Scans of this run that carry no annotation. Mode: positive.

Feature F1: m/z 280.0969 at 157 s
92.0500:38 108.0451:58 122.0723:9 124.0879:100 125.0908:8 156.0131:47 186.0352:13 204.0459:57 205.0488:6 213.1156:19

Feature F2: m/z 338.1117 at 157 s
183.0788:37 194.1210:32 217.0798:33 225.0431:24 258.9666:31 261.0684:45 266.0397:24 294.9214:42 312.9316:48 338.1157:100

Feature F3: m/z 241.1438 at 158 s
98.9746:7 126.0560:100 127.0595:10 153.0257:7 199.0655:19 207.0350:7 215.0228:8 215.0634:9 217.0782:32 241.1432:69

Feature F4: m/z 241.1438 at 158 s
99.0442:8 105.0348:17 111.0315:16 126.0563:100 127.0609:9 197.0503:8 199.0652:15 217.0757:31 225.0448:11 241.1423:48

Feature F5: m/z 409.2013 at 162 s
237.1128:3 325.1330:3 343.1424:3 347.1726:2 391.1973:93 392.2002:11 393.2032:3 407.1936:23 409.1998:100

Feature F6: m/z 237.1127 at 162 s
98.9769:10 105.0356:23 126.0548:34 174.9870:13 179.0034:13 215.0254:17 216.9444:20 219.1514:17 234.9539:100 237.1154:11

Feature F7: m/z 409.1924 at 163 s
124.0405:3 203.0564:3 229.1228:3 268.0874:2 347.1691:3 391.1308:2 391.1976:64 392.2018:11 407.1934:27 409.1956:100

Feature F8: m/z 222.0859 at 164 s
95.0606:10 96.0692:23 98.9774:16 106.0647:7 107.0742:7 109.0772:12 174.9882:11 179.1558:31 204.1409:17 207.1517:100

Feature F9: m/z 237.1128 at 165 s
84.9604:9 98.9757:9 105.0362:20 126.0564:30 197.0149:14 198.9284:9 215.0244:13 216.9436:23 234.9545:100 237.1154:15

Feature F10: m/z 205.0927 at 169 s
100.9906:40 119.0035:50 137.0136:31 139.0537:40 145.0182:42 161.0662:43 163.0301:100 181.0413:60 183.0794:35 189.0453:22

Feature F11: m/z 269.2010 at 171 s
70.0659:68 112.0894:29 159.0362:13 177.0452:25 191.1174:24 195.0576:33 215.0272:21 219.1115:11 267.1240:31 267.1607:100

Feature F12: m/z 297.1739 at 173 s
98.9765:10 181.0528:30 215.0231:15 233.1680:10 237.0332:9 258.9648:10 261.1583:8 279.1736:36 295.1570:13 297.1720:100

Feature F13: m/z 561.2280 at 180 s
213.0468:13 231.0573:47 232.0608:4 249.0680:86 250.0714:7 337.1100:9 387.1377:100 388.1413:16 389.1465:3 405.1483:5

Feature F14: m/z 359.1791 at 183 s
163.0770:4 181.0548:7 199.0675:30 215.0619:10 217.0777:82 218.0819:8 233.0736:21 235.0890:100 236.0914:7 253.1012:4

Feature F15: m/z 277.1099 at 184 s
105.0348:11 137.0594:10 215.0608:12 216.9423:14 217.0790:20 233.0759:9 234.9554:100 235.0893:22 236.9519:11 252.9677:34

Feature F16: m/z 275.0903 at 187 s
98.9760:22 116.9877:19 123.0818:10 137.0606:12 161.0620:10 216.9444:20 219.0587:9 234.9556:100 235.9550:11 252.9655:41

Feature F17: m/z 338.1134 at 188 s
167.0722:35 181.0520:90 197.0179:27 203.0635:25 232.0768:26 237.0347:25 291.0418:28 312.9332:28 323.1966:37 338.1129:100

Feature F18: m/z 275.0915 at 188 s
98.9760:8 160.0782:6 198.9343:10 215.0271:9 216.9421:16 234.9552:100 235.9564:15 252.9646:38 256.0548:8 259.1479:10

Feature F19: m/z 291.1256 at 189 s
123.0455:16 151.0439:8 179.0041:23 181.0502:11 197.0150:30 202.1100:10 207.0573:9 215.0267:60 261.1050:10 291.1249:100

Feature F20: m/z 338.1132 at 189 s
98.9789:33 119.0886:29 181.0532:87 215.0260:50 232.0764:62 234.0892:42 256.0554:34 271.0892:40 294.9205:50 338.1137:100

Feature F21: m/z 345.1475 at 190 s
105.0347:100 123.0459:13 163.0783:76 181.0533:72 191.0253:12 204.0645:40 205.0395:11 207.0513:16 259.0900:16 345.1488:82

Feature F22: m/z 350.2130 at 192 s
123.1182:40 143.0989:38 145.0502:56 151.0427:70 202.1104:100 207.0701:32 261.1061:33 293.1390:32 333.1765:60 350.2083:42

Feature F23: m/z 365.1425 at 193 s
167.0719:41 181.0539:17 205.0847:8 247.0922:9 258.0840:10 349.1682:8 351.2225:18 363.1477:8 363.1873:26 365.1442:100

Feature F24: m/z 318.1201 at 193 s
98.9768:70 116.9871:37 149.0618:87 150.0646:45 167.0723:39 225.0830:78 243.0944:100 249.1154:46 267.0950:44 285.1059:75

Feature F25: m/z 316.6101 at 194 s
98.9763:23 105.0346:41 128.9878:14 149.0622:100 150.0654:12 159.0833:13 167.0733:21 181.0523:18 187.0779:15 249.1154:23

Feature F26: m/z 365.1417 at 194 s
137.0617:16 167.0732:41 181.0523:63 225.0804:13 249.1173:22 275.0832:18 349.1708:17 349.2038:30 363.1846:25 365.1438:100

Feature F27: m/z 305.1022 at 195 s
98.9752:19 110.9765:15 153.0583:15 167.0711:14 181.0526:100 182.0548:21 237.0328:21 247.0881:19 249.1151:21 289.1467:15

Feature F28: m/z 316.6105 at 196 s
98.9764:14 105.0350:34 110.9774:9 116.9878:8 149.0624:100 151.0414:8 167.0735:15 181.0525:21 187.0775:10 249.1156:17

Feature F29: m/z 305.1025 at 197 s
98.9760:21 136.0780:42 138.0936:45 164.0746:74 181.0534:100 182.0579:34 201.0108:15 217.0805:15 219.0217:16 237.0320:26

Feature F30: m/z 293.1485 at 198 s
163.0325:29 181.0469:37 189.0481:26 207.0576:58 215.0255:45 251.0856:50 271.1349:32 277.0998:27 291.1238:31 293.1479:100

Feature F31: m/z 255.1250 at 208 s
138.1177:32 151.1255:13 167.1203:41 189.0493:15 207.1902:36 234.9552:34 235.1846:100 236.1875:14 252.9676:19 253.1950:44

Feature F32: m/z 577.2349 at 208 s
263.0872:13 263.1299:9 265.1458:28 267.1609:14 291.1271:13 307.1570:26 337.1100:40 365.1422:13 575.2196:11 577.2344:100

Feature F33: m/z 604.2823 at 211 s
227.0637:8 245.0744:29 246.0781:3 263.0852:57 264.0890:5 281.0964:4 415.1715:100 416.1750:19 417.1758:4 433.1820:5

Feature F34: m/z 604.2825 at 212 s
227.0634:8 245.0744:33 246.0783:3 263.0854:72 264.0887:6 281.0962:5 415.1717:100 416.1751:19 417.1756:4 433.1812:5

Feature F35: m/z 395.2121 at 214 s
107.0500:6 151.0426:7 167.0731:3 181.0515:4 197.0467:3 249.1113:4 271.1252:4 272.1341:8 393.1943:29 395.2107:100

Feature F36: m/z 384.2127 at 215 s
89.0614:14 133.0889:9 177.1165:8 181.0533:8 251.0827:8 258.1399:20 381.2015:12 381.7050:23 382.2074:11 384.2122:100

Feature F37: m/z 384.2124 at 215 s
89.0609:23 133.0886:11 181.0529:14 207.0574:13 251.0872:15 258.1412:30 381.2019:13 381.7039:24 382.2081:14 384.2124:100

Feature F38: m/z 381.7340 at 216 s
89.0616:56 107.0501:53 133.0879:34 181.0530:40 207.0587:42 251.0840:34 258.1421:100 359.1910:29 379.1781:37 379.2127:58

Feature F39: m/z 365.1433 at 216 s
167.0726:4 181.0512:3 219.0806:4 233.0970:15 247.1130:5 345.1875:42 346.1887:9 349.2022:4 363.1975:100 365.1465:10

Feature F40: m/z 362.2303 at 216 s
105.0346:7 163.0783:7 167.0741:11 205.0661:7 219.0802:7 220.0907:7 233.0968:39 247.1129:9 345.1877:100 346.1901:20

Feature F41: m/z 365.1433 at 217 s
167.0727:5 219.0805:5 233.0961:19 247.1126:6 345.1877:44 346.1913:6 347.1979:6 349.2067:6 363.1983:100 365.1437:16

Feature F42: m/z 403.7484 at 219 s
89.0613:94 105.0350:40 133.0887:100 177.1154:59 215.0266:43 233.0792:72 251.0865:43 277.1029:45 285.0712:42 381.2054:49

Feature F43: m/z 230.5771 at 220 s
77.0404:10 95.0509:12 105.0361:92 106.0392:10 149.0630:36 160.9951:21 179.0057:42 197.0171:71 215.0279:100 216.0320:9

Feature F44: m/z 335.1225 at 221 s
105.0357:86 149.0632:18 163.0316:20 179.0058:23 197.0167:41 207.0588:14 215.0276:59 230.0757:100 267.0602:37 285.0712:50

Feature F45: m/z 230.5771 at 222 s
77.0403:10 95.0508:12 105.0361:86 106.0397:9 149.0632:36 160.9951:23 179.0060:46 197.0168:73 215.0277:100 216.0304:9

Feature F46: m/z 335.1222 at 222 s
105.0357:86 149.0631:19 163.0318:22 179.0059:24 197.0168:42 207.0588:16 215.0277:59 230.0757:100 267.0604:37 285.0710:51

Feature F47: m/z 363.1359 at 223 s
105.0358:100 163.0317:36 186.0663:65 195.0722:70 197.0151:58 211.0802:38 215.0274:94 267.0594:46 285.0706:67 353.1118:74

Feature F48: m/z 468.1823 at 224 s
105.0357:33 195.0723:19 258.0892:30 267.0608:19 267.0948:34 273.1025:27 282.1080:34 285.0712:30 363.1361:100 371.1246:28

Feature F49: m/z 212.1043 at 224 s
77.0405:7 95.0510:10 105.0359:100 106.0395:11 149.0631:46 150.0662:7

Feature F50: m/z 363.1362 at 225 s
105.0357:100 163.0787:59 181.0511:55 186.0651:60 195.0730:64 215.0290:68 285.0692:57 349.2091:84 353.1105:57 361.1687:69

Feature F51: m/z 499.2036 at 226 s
151.0420:74 152.0451:6 153.0571:7 169.0532:7 185.0856:23 233.0856:5 289.1467:15 295.0864:8 497.2802:4 499.2031:100

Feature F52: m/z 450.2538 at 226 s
89.0619:9 133.0889:10 151.0427:7 177.1153:6 233.0829:7 301.1023:13 447.2440:27 447.7467:20 448.2373:10 450.2546:100

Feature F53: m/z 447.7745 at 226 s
89.0610:69 133.0885:83 177.1158:29 181.0519:36 233.0836:100 247.0922:54 259.1229:69 301.1036:46 445.2464:73 446.2505:33

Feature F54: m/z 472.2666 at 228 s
89.0628:9 133.0883:12 177.1158:7 233.0821:11 265.1462:9 345.1823:8 469.2602:29 469.7603:18 470.2621:8 472.2666:100

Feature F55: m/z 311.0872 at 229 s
92.0512:19 108.0465:36 154.0646:11 155.0719:9 156.0149:45 156.0801:100 173.0612:8 218.0270:10 245.1084:14 311.0874:23

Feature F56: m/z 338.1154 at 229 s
137.0620:22 197.0171:43 215.0284:33 221.0837:55 319.1939:18 321.2254:24 335.1849:20 336.1529:19 336.1942:100 338.1138:39

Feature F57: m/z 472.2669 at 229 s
233.0844:24 265.1465:17 275.0869:14 344.1815:17 345.1833:36 469.2146:22 469.2617:40 469.7596:23 470.2909:18 472.2680:100

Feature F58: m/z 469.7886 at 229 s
89.0618:6 233.0823:6 261.1107:5 285.1664:16 343.1725:16 344.1800:100 345.1852:19 447.1045:5 467.2706:30 468.2661:15

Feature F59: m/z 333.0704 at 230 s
105.0355:30 137.0616:9 149.0631:100 150.0666:17 191.0638:18 209.0743:18 215.0299:12 257.1335:22 331.2155:10 333.0697:37

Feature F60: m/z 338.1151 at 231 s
137.0625:18 179.0054:22 197.0158:29 215.0302:33 217.0792:18 293.1626:27 321.2246:26 335.1917:29 336.1936:100 338.1168:38

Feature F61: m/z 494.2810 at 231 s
89.0606:8 133.0894:7 144.0810:3 177.1145:6 211.1493:3 267.1604:4 491.2726:21 491.7728:10 492.2711:7 494.2810:100

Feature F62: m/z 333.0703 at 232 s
105.0354:40 149.0630:100 150.0662:12 181.0545:9 191.0640:18 209.0746:28 215.0266:9 257.1331:25 331.1594:10 333.0702:53

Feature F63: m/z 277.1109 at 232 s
158.9313:14 173.0521:12 191.0627:27 209.0753:45 211.0806:28 215.0273:13 216.9443:14 234.9574:79 252.9673:20 277.1113:100

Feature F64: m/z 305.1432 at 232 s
180.1060:13 191.0634:11 197.0161:28 199.0702:11 209.0748:17 215.0275:33 217.0790:26 257.1324:10 288.1977:10 305.1425:100

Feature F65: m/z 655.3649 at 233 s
205.0527:8 311.0876:9 337.1125:43 338.1175:27 339.1179:8 341.1569:8 652.3584:25 652.8577:19 653.3622:14 655.3672:100

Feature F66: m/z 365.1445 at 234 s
215.0285:28 251.1308:85 293.1436:15 309.1726:15 347.1901:27 349.2059:72 350.2061:15 363.1875:73 363.2242:23 365.1462:100

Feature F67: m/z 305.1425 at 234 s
105.0363:21 180.1049:23 197.0159:32 215.0296:31 217.0788:28 225.0452:20 288.2015:49 303.1268:29 303.1648:20 305.1439:100

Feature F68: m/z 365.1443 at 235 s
181.0548:20 215.0269:13 251.1292:30 347.1879:35 349.2075:71 349.2577:12 363.1443:16 363.1864:66 363.2202:38 365.1462:100

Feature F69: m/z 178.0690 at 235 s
77.0415:9 79.0566:7 91.0549:12 95.0511:13 105.0469:26 107.0510:100 108.0541:8 133.0673:10 163.0098:12 174.9877:13

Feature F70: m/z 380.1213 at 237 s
107.0504:33 181.0540:100 215.0298:32 259.0917:39 263.1344:58 267.1243:49 277.1007:57 321.1733:28 377.1914:27 378.2084:39

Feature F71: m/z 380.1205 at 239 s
151.0404:61 181.0521:39 251.0872:39 259.0942:57 263.1315:100 267.1268:32 277.1012:65 290.2202:31 363.1831:37 378.2060:48

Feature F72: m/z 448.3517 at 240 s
100.0775:3 128.0734:13 161.1372:3 233.0831:3 237.1162:5 428.3254:22 429.3289:6 430.3419:100 431.3444:33 432.3498:4

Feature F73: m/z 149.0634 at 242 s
77.0406:27 95.0513:31 103.0574:9 105.0375:100 106.0393:8 123.0165:5 149.0636:14

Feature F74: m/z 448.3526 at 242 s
128.0738:8 249.1534:5 251.1317:4 428.3285:9 429.3283:3 430.3420:100 431.2490:4 431.3454:33 432.3494:4 433.2682:5

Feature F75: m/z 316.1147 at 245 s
105.0359:46 107.0519:8 110.0609:5 124.0773:6 125.0855:6 149.0632:100 150.0661:16 187.0757:5 211.0791:9 227.0654:5

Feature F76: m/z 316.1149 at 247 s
105.0356:31 106.0392:6 107.0519:15 116.9884:5 124.0787:6 125.0874:6 133.0668:12 149.0636:100 150.0668:17 211.0802:9

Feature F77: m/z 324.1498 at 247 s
123.0849:21 124.0760:28 125.0877:22 249.1520:100 250.1486:24 283.0949:32 301.1029:40 305.1757:43 306.2132:21 322.1779:41

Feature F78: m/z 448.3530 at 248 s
128.0735:18 161.1360:3 255.2173:2 273.2287:4 322.1757:9 323.1794:2 430.3424:100 431.3456:35 432.3484:5

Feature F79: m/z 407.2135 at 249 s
219.1537:17 233.1210:13 237.1659:34 251.1318:100 252.1345:12 265.1480:9 293.1422:23 405.1994:28 405.2360:28 407.2143:96

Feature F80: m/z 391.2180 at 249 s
227.1340:4 235.0978:5 245.1420:4 251.1309:7 333.1747:4 373.2076:12 375.2209:5 389.2036:16 389.2604:94 391.2191:100

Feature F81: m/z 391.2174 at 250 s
125.0988:2 163.0783:3 235.0997:5 247.0903:3 251.1322:4 373.2097:4 375.2222:4 389.2051:13 389.2592:100 391.2182:48

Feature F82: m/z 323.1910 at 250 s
123.0850:7 135.0828:6 181.0454:6 229.0848:7 247.0888:6 265.0963:9 321.1369:8 321.1750:44 321.2102:6 323.1916:100

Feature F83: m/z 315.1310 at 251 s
105.0357:42 107.0504:4 149.0631:100 150.0664:11 185.0919:3 203.1021:5 221.1121:6 229.0806:8 247.0914:14 265.1039:7

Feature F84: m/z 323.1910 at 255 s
123.0838:8 138.0583:11 194.1243:10 278.2191:9 305.1792:8 306.2137:59 307.2162:17 321.1442:10 321.1754:59 323.1924:100

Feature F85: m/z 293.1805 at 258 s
125.0629:13 166.1511:11 179.0066:10 197.0179:14 215.0287:23 221.0767:10 249.2381:10 277.2345:100 291.1702:12 293.1794:34

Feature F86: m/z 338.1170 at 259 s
95.0873:5 105.0368:3 107.0873:3 167.0765:3 197.0191:3 215.0271:4 294.9230:3 335.1925:45 336.1953:100 338.1181:15

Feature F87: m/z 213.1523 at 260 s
84.9608:14 95.0510:18 105.0362:100 105.0726:5 106.0394:9 149.0635:37 157.0253:6 166.1285:16 189.0520:6 197.0191:8

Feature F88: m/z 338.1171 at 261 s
197.0159:7 217.0806:9 255.0985:14 273.1084:32 291.1190:31 312.9347:8 335.1933:30 336.1949:100 336.2593:10 338.1160:18

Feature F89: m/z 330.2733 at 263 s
105.0368:16 109.1042:8 125.0991:5 127.1150:6 142.1626:8 144.1426:100 145.1455:5 149.0640:52 184.1387:7 209.1227:5

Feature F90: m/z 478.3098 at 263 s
267.1652:4 380.3415:100 381.3449:29 382.3492:4 398.3524:33 399.3562:11 475.2518:4 475.2772:5 475.3376:6 478.3120:42

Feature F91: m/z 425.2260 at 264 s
231.0600:7 300.1927:13 351.2292:13 422.2373:11 422.2729:9 422.3495:26 423.2151:31 423.2447:41 423.3509:13 425.2265:100

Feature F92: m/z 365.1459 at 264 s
105.0355:20 179.0066:21 197.0181:41 215.0291:71 233.0388:11 295.0932:15 349.2039:12 363.1877:54 363.2235:84 365.1468:100

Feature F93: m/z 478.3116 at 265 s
261.1169:5 380.3416:100 381.3456:33 382.3510:5 398.3521:30 399.3563:14 475.2783:5 475.3365:5 476.3375:3 478.3122:40

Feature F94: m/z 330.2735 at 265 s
105.0361:34 121.1037:8 144.1417:17 149.0639:100 158.1582:22 166.1259:25 184.1392:54 202.1492:9 209.1221:10 235.1012:9

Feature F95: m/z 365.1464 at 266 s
149.0626:16 179.0080:18 197.0182:34 215.0285:58 307.1953:15 313.0996:14 349.2102:16 363.1897:60 363.2242:64 365.1450:100

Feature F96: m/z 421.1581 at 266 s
166.0923:1 197.0174:1 215.0236:1 229.0752:1 261.1178:2 294.1159:2 335.1941:2 418.2381:1 419.2518:30 421.1587:100

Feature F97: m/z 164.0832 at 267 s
77.0410:24 84.9632:4 95.0511:27 96.0547:4 105.0369:100 106.0469:8 107.0760:4 119.0006:3

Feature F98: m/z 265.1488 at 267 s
84.9584:34 105.0356:32 107.0903:27 163.0053:34 179.0061:21 197.0202:37 215.0292:33 227.0671:21 249.1533:97 265.1487:100

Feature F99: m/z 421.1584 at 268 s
149.0625:1 261.1188:2 281.2288:1 333.1076:1 335.1918:3 401.2379:2 418.2335:2 419.2167:10 419.2530:29 421.1587:100

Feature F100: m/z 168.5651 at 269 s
77.0396:29 84.9613:38 95.0526:29 105.0379:100 112.9942:11 115.0099:12 131.0059:10 133.0219:17 149.0149:14 151.0329:9

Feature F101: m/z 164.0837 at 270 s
77.0410:18 78.0439:2 95.0516:27 105.0371:100 106.0407:8

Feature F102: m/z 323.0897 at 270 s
160.9956:18 179.0074:40 197.0179:64 211.0342:10 215.0288:100 216.0324:6 229.0450:6 233.0392:6 295.0943:6 313.1050:7

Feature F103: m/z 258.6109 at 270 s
95.0517:7 105.0364:80 106.0401:8 160.9957:22 163.0801:23 179.0069:40 197.0182:70 211.0330:6 215.0289:100 216.0323:9

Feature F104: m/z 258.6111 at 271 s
95.0516:7 105.0364:84 106.0403:7 160.9960:19 163.0801:24 179.0071:40 197.0181:69 198.0215:7 215.0293:100 216.0329:10

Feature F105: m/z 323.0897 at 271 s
160.9964:14 179.0071:35 197.0175:63 211.0344:6 215.0288:100 216.0325:7 229.0449:5 233.0394:5 295.0936:7 313.1062:8

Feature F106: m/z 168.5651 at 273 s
77.0413:28 84.9616:33 95.0513:35 105.0380:100 106.0387:8 112.9940:16 115.0116:14 131.0068:9 133.0221:19 151.0312:7

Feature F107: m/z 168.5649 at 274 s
77.0414:17 84.9618:16 95.0514:23 105.0382:100 106.0410:7 112.9941:30 115.0098:13 131.0051:22 133.0215:16 149.0170:21

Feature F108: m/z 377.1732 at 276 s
105.0365:32 160.9955:14 179.0068:27 191.0642:13 197.0186:46 197.0900:21 215.0296:77 258.1096:100 295.0940:52 313.1057:29

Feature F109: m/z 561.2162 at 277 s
179.0077:10 197.0180:22 215.0288:33 295.0939:45 313.1056:55 314.1081:9 323.0897:100 324.0937:17 341.1006:77 342.1051:15

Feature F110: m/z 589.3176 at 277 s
261.1177:28 348.2171:18 349.2112:17 353.2394:19 406.2238:17 421.2487:20 464.2313:100 465.2378:92 466.2451:62 589.3190:33

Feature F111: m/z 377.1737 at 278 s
105.0367:32 149.0646:14 179.0078:28 197.0188:47 197.0900:25 206.0950:14 215.0293:79 258.1101:100 295.0938:61 313.1055:26

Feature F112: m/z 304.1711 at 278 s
105.0354:36 160.9961:19 179.0070:38 197.0175:61 215.0289:100 229.0820:25 231.0984:23 247.0931:29 269.1142:40 287.1249:57

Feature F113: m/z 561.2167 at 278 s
179.0078:14 197.0176:26 215.0294:40 261.1188:24 295.0945:45 313.1050:58 321.1749:13 323.0897:100 323.1938:13 341.1014:82

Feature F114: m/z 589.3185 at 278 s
261.1178:100 348.2194:17 349.2094:31 353.2407:79 406.2247:16 421.2472:17 464.2315:91 465.2390:81 466.2458:59 589.3187:28

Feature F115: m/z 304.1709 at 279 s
105.0365:42 179.0067:38 191.0651:18 197.0184:74 215.0300:100 229.0822:18 231.0983:29 247.0932:46 269.1143:48 287.1255:62

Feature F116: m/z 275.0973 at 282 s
81.0716:11 95.0886:9 145.1042:9 157.0911:8 201.0512:8 215.0278:13 216.9466:9 234.9599:100 252.9694:24 275.0955:15

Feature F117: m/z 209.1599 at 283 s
77.0413:7 84.9616:12 95.0527:10 105.0362:100 119.0890:7 149.0638:39 156.9793:10 169.0795:9 174.9905:31 184.9747:8

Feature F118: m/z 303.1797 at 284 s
166.0917:11 215.1235:18 226.1294:8 228.1316:11 229.1393:9 230.1485:13 237.1084:10 243.1566:100 244.1614:13 303.1789:25

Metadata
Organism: Homo sapiens
Acquired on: impact
Study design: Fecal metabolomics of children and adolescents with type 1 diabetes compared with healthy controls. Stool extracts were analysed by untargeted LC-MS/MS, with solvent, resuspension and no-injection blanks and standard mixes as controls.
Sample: material: feces; method: C18 reverse phase, positive ESI, Bruker Maxis Impact; extract: methanol-water (1:1); clinical group: type 1 diabetes
Study: SEED Grants - - Fecal
Repository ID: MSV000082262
